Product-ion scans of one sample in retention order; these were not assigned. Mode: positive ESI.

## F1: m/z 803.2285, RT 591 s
117.090 18; 157.103 11; 175.133 19; 184.071 17;
186.124 12; 389.251 17; 409.268 11; 438.288 11;
447.292 11; 467.309 15; 505.332 11; 621.411 17;
737.507 10; 803.223 100

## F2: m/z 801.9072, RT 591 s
99.080 57; 117.090 77; 175.131 100; 184.074 96;
186.124 91; 233.174 63; 389.259 55; 409.268 61;
447.296 56; 467.309 60; 505.335 73; 525.358 61;
563.376 58; 795.536 56

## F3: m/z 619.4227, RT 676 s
174.990 6; 189.004 21; 203.021 9; 225.041 13;
239.058 11; 253.076 5; 335.163 17; 337.168 100;
338.168 24; 339.163 31; 340.166 7; 477.987 9;
540.006 23; 558.015 8

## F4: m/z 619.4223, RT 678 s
174.989 10; 185.011 9; 189.004 20; 191.002 10;
203.021 9; 225.040 15; 239.057 14; 253.072 8;
335.157 21; 337.167 100; 338.170 25; 339.163 42;
477.986 10; 540.006 29

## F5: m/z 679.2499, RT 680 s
337.103 45; 338.106 8; 365.136 100; 366.137 25;
367.142 3; 495.268 17; 496.269 8; 551.328 24;
552.329 10; 607.332 3; 607.393 20; 608.394 10;
663.453 22; 664.456 8

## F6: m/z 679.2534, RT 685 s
337.103 39; 338.109 8; 365.135 100; 366.139 20;
367.141 3; 551.330 5; 607.390 3; 608.394 2

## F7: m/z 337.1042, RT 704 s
157.014 4; 335.178 12; 337.105 100

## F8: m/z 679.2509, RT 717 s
337.104 46; 338.111 7; 339.108 3; 339.180 4;
341.177 2; 357.195 3; 365.136 100; 366.138 22;
367.138 4

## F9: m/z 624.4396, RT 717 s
174.988 8; 185.010 5; 189.005 12; 199.024 6;
203.020 11; 205.015 5; 217.036 5; 337.166 8;
339.181 15; 341.178 7; 357.194 11; 359.191 8;
540.007 12; 622.029 100

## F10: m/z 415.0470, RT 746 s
105.033 31; 149.060 100; 150.062 8; 150.983 11;
168.994 8; 174.898 3; 177.000 9; 195.010 8;
212.983 11; 230.994 6; 239.000 17; 257.009 3;
265.016 8; 283.027 26

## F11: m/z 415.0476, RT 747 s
105.033 30; 106.036 7; 149.059 100; 150.062 15;
150.985 13; 168.993 6; 177.002 3; 195.011 9;
212.984 13; 230.996 5; 238.998 18; 257.011 4;
265.013 4; 283.025 22

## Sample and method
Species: Homo sapiens
MS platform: maXis
Preparation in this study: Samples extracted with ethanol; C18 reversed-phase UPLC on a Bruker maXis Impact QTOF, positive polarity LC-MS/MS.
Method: C18 RP-UPLC maXis Impact positive mode
Material: feces
Clinical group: healthy late preterm infant
Tags: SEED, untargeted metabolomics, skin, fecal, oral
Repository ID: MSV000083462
